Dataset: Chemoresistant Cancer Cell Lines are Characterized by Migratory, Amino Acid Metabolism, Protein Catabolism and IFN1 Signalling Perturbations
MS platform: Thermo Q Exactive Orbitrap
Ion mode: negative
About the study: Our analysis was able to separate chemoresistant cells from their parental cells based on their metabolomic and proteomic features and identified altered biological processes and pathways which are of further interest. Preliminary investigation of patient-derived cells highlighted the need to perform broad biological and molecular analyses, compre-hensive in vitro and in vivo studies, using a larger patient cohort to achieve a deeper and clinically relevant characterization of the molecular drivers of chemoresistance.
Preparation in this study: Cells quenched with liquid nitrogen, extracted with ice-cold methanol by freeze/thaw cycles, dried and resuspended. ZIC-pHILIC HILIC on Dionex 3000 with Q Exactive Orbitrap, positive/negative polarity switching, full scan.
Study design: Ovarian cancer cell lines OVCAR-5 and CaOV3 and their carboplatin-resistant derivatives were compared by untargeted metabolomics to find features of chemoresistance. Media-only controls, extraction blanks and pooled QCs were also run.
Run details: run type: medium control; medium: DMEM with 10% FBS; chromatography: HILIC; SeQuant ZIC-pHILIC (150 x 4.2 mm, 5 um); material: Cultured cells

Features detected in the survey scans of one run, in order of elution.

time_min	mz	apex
11.82	145.0622	2.9e5
11.84	242.9488	6.9e5
11.84	244.9461	5.7e5
11.84	526.4583	3.0e5
11.84	310.6979	2.1e5
11.85	430.5578	3.2e5
11.85	301.7322	2.8e5
11.85	188.9389	2.1e5
11.87	253.0858	3.9e5
11.87	432.5554	2.6e5
11.87	122.9673	1.9e5
11.88	194.8337	2.8e5
11.90	96.9353	1.9e6
11.90	532.4509	5.1e5
11.90	312.6960	4.0e5
11.90	342.9580	3.5e5
11.90	314.6936	3.4e5
11.90	196.8316	3.3e5
11.90	250.0361	3.0e5
11.90	316.6911	2.1e5
11.91	528.4562	5.3e5
11.91	163.0609	3.8e5
11.91	534.4489	2.0e5
11.91	202.8996	2.0e5
11.93	530.4533	5.7e5
11.93	340.9598	3.6e5
11.93	205.7998	2.7e5
11.93	205.8579	2.5e5
11.93	565.5577	1.9e5
11.93	156.9428	1.7e5
11.94	305.7280	3.9e5
11.94	203.8024	2.6e5
11.94	290.0126	1.7e5
11.96	394.6602	1.9e5
11.96	428.5595	1.8e5
11.99	180.0332	1.1e6
11.99	175.0607	4.3e5
11.99	205.8679	3.2e5
11.99	203.8694	3.1e5
11.99	299.7632	2.2e5
